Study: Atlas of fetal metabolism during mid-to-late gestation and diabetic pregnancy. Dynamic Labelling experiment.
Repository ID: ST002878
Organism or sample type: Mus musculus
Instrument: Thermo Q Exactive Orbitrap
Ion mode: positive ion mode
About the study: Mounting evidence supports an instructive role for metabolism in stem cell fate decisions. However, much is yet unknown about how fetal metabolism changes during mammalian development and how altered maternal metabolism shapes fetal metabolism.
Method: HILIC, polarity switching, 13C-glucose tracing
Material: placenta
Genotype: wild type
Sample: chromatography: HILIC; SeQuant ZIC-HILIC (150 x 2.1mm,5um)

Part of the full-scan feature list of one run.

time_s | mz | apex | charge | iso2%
322 | 180.102 | 2.6e4 | - | -
322 | 168.065 | 2.4e4 | - | -
322 | 400.243 | 2.4e4 | - | -
322 | 395.141 | 2.3e4 | - | -
322 | 175.071 | 2.1e4 | - | -
322 | 156.065 | 1.2e4 | - | -
322 | 192.102 | 1.1e4 | - | -
322 | 144.138 | 1.1e4 | - | -
322 | 220.117 | 1.0e4 | - | -
322 | 165.058 | 7.6e3 | - | -
322 | 97.065 | 5.7e3 | - | -
322 | 171.120 | 4.9e3 | - | -
325 | 267.058 | 8.7e4 | 1 | -
325 | 227.113 | 6.2e4 | - | -
325 | 81.045 | 2.8e4 | - | -
325 | 230.138 | 2.7e4 | - | -
325 | 158.045 | 2.3e4 | - | -
325 | 154.097 | 1.9e4 | - | -
325 | 257.074 | 1.6e4 | - | -
325 | 153.041 | 1.6e4 | - | -
325 | 114.066 | 1.3e4 | - | -
325 | 385.255 | 1.3e4 | - | -
325 | 123.081 | 1.2e4 | - | -
325 | 356.217 | 1.2e4 | - | -
325 | 292.035 | 1.0e4 | - | -
325 | 173.117 | 9.4e3 | - | -
325 | 227.102 | 8.9e3 | - | -
325 | 217.081 | 8.2e3 | - | -
325 | 232.027 | 7.4e3 | - | -
325 | 151.096 | 7.3e3 | - | -
325 | 261.180 | 6.7e3 | - | -
325 | 127.075 | 6.5e3 | - | -
328 | 212.105 | 6.0e4 | - | -
328 | 162.050 | 5.9e4 | - | -
328 | 212.084 | 5.9e4 | - | -
328 | 153.054 | 4.3e4 | - | -
328 | 213.094 | 4.2e4 | - | -
328 | 155.010 | 3.2e4 | - | -
328 | 217.154 | 3.1e4 | - | -
328 | 147.076 | 3.0e4 | - | -
328 | 190.012 | 2.3e4 | - | -
328 | 212.109 | 2.3e4 | - | -
328 | 70.065 | 2.1e4 | - | -
328 | 126.055 | 2.0e4 | - | -
328 | 500.295 | 2.0e4 | - | -
328 | 278.123 | 1.8e4 | - | -
328 | 96.081 | 1.8e4 | - | -
328 | 128.054 | 1.5e4 | - | -
328 | 98.984 | 1.4e4 | - | -
328 | 212.112 | 1.4e4 | - | -
328 | 132.065 | 1.4e4 | - | -
328 | 198.974 | 1.2e4 | - | -
328 | 250.037 | 1.1e4 | - | -
328 | 103.051 | 8.5e3 | - | -
328 | 154.134 | 8.4e3 | - | -
328 | 416.027 | 8.4e3 | - | -
328 | 179.063 | 7.3e3 | - | -
328 | 808.143 | 5.3e3 | - | -
332 | 288.202 | 1.1e5 | 1 | -
332 | 109.076 | 3.8e4 | - | -
332 | 121.032 | 3.7e4 | - | -
332 | 205.101 | 3.1e4 | - | -
332 | 196.097 | 2.9e4 | - | -
332 | 198.123 | 2.9e4 | - | -
332 | 147.047 | 2.6e4 | - | -
332 | 200.121 | 2.4e4 | - | -
332 | 201.087 | 2.2e4 | - | -
332 | 150.077 | 2.0e4 | - | -
332 | 171.090 | 1.9e4 | - | -
332 | 231.047 | 1.5e4 | - | -
332 | 188.054 | 1.3e4 | - | -
332 | 167.069 | 1.2e4 | - | -
332 | 234.185 | 1.2e4 | - | -
332 | 184.133 | 1.1e4 | - | -
332 | 294.598 | 1.1e4 | - | -
332 | 304.174 | 1.1e4 | - | -
332 | 185.165 | 1.1e4 | - | -
332 | 445.137 | 1.1e4 | - | -
332 | 196.063 | 9.4e3 | - | -
332 | 373.137 | 8.9e3 | - | -
332 | 339.344 | 8.7e3 | - | -
332 | 245.149 | 7.1e3 | - | -
332 | 281.112 | 6.6e3 | - | -
332 | 290.086 | 5.5e3 | - | -
332 | 329.004 | 5.4e3 | - | -
335 | 158.117 | 6.8e4 | - | -
335 | 95.061 | 6.8e4 | - | -
335 | 260.196 | 5.0e4 | - | -
335 | 234.133 | 4.4e4 | - | -
335 | 112.087 | 4.0e4 | - | -
335 | 205.086 | 3.1e4 | - | -
335 | 177.087 | 2.9e4 | - | -
335 | 259.128 | 2.8e4 | - | -
335 | 244.111 | 2.3e4 | - | -
335 | 262.090 | 2.3e4 | - | -
335 | 125.071 | 2.1e4 | - | -
335 | 192.050 | 2.0e4 | - | -
335 | 200.103 | 1.7e4 | - | -
335 | 199.069 | 1.7e4 | - | -
335 | 164.074 | 1.4e4 | - | -
335 | 338.046 | 1.2e4 | - | -
335 | 192.086 | 1.0e4 | - | -
335 | 332.144 | 7.6e3 | - | -
335 | 244.117 | 7.2e3 | - | -
335 | 370.232 | 6.9e3 | - | -
335 | 274.091 | 6.6e3 | - | -
338 | 246.094 | 8.0e4 | - | -
338 | 188.091 | 1.9e4 | - | -
338 | 145.105 | 1.7e4 | - | -
338 | 99.056 | 1.4e4 | - | -
338 | 198.112 | 1.2e4 | - | -
338 | 125.096 | 1.0e4 | - | -
342 | 218.113 | 7.0e4 | 1 | -
342 | 116.079 | 3.1e4 | - | -
342 | 128.953 | 2.5e4 | - | -
342 | 435.207 | 1.7e4 | - | -
342 | 378.132 | 1.4e4 | - | -
342 | 434.037 | 1.3e4 | - | -
342 | 208.081 | 1.2e4 | - | -
342 | 717.052 | 6.4e3 | - | -
345 | 123.044 | 8.0e4 | - | -
345 | 215.139 | 2.3e4 | - | -
345 | 240.095 | 2.1e4 | - | -
345 | 247.128 | 1.6e4 | - | -
345 | 74.097 | 1.1e4 | - | -
345 | 498.279 | 1.1e4 | - | -
345 | 107.086 | 1.0e4 | - | -
345 | 104.107 | 9.3e3 | - | -
345 | 219.097 | 9.3e3 | - | -
348 | 206.102 | 6.1e4 | - | -
348 | 457.189 | 4.2e4 | - | -
348 | 589.171 | 4.1e4 | - | -
348 | 126.103 | 3.6e4 | - | -
348 | 155.042 | 3.3e4 | - | -
348 | 313.142 | 3.0e4 | - | -
348 | 91.055 | 2.3e4 | - | -
348 | 256.048 | 2.1e4 | - | -
348 | 316.095 | 2.1e4 | - | -
348 | 248.123 | 2.0e4 | - | -
348 | 156.102 | 2.0e4 | - | -
351 | 327.157 | 8.6e4 | - | -
351 | 90.092 | 7.8e4 | - | -
351 | 245.124 | 5.0e4 | - | -
351 | 117.077 | 4.0e4 | - | -
351 | 126.091 | 3.0e4 | - | -
351 | 290.159 | 2.7e4 | - | -
351 | 135.030 | 2.4e4 | - | -
351 | 279.100 | 1.9e4 | - | -
351 | 110.071 | 1.5e4 | - | -
354 | 226.044 | 9.8e4 | - | -
354 | 152.071 | 8.8e4 | - | -
354 | 175.057 | 6.5e4 | - | -
354 | 231.170 | 5.5e4 | - | -
354 | 121.065 | 5.0e4 | - | -
367 | 85.025 | 9.9e4 | - | -
370 | 112.115 | 1.0e5 | - | -
378 | 112.110 | 1.0e5 | - | -
387 | 181.033 | 9.8e4 | - | -
387 | 98.985 | 8.0e4 | - | -
387 | 334.139 | 7.9e4 | - | -
387 | 95.086 | 7.4e4 | - | -
387 | 213.094 | 7.2e4 | - | -
387 | 204.086 | 7.1e4 | - | -
387 | 431.140 | 6.9e4 | - | -
387 | 234.108 | 6.6e4 | - | -
387 | 129.055 | 5.5e4 | - | -
387 | 111.044 | 4.2e4 | - | -
387 | 254.069 | 3.7e4 | - | -
390 | 204.098 | 8.9e4 | - | -
390 | 87.045 | 8.6e4 | - | -
390 | 172.133 | 7.2e4 | - | -
390 | 127.050 | 7.1e4 | - | -
390 | 144.066 | 7.0e4 | - | -
390 | 202.068 | 6.3e4 | - | -
390 | 152.047 | 4.4e4 | - | -
390 | 210.097 | 4.2e4 | - | -
390 | 232.043 | 4.0e4 | - | -
390 | 246.108 | 2.7e4 | - | -
390 | 136.076 | 2.5e4 | - | -
390 | 252.054 | 2.2e4 | - | -
390 | 186.087 | 2.1e4 | - | -
390 | 127.039 | 2.0e4 | - | -
390 | 112.051 | 1.7e4 | - | -
390 | 109.065 | 1.4e4 | - | -
393 | 148.097 | 9.6e4 | - | -
393 | 203.015 | 9.0e4 | - | -
393 | 275.134 | 3.1e4 | - | -
393 | 212.065 | 1.8e4 | - | -
393 | 257.149 | 1.7e4 | - | -
393 | 99.056 | 1.4e4 | - | -
393 | 172.152 | 1.2e4 | - | -
393 | 226.180 | 7.6e3 | - | -
397 | 233.063 | 6.6e4 | - | -
397 | 288.012 | 5.7e4 | - | -
397 | 183.043 | 3.1e4 | - | -
397 | 219.097 | 2.9e4 | - | -
397 | 142.086 | 2.5e4 | - | -
397 | 422.105 | 1.5e4 | - | -
397 | 188.128 | 1.5e4 | - | -
397 | 195.088 | 1.5e4 | - | -
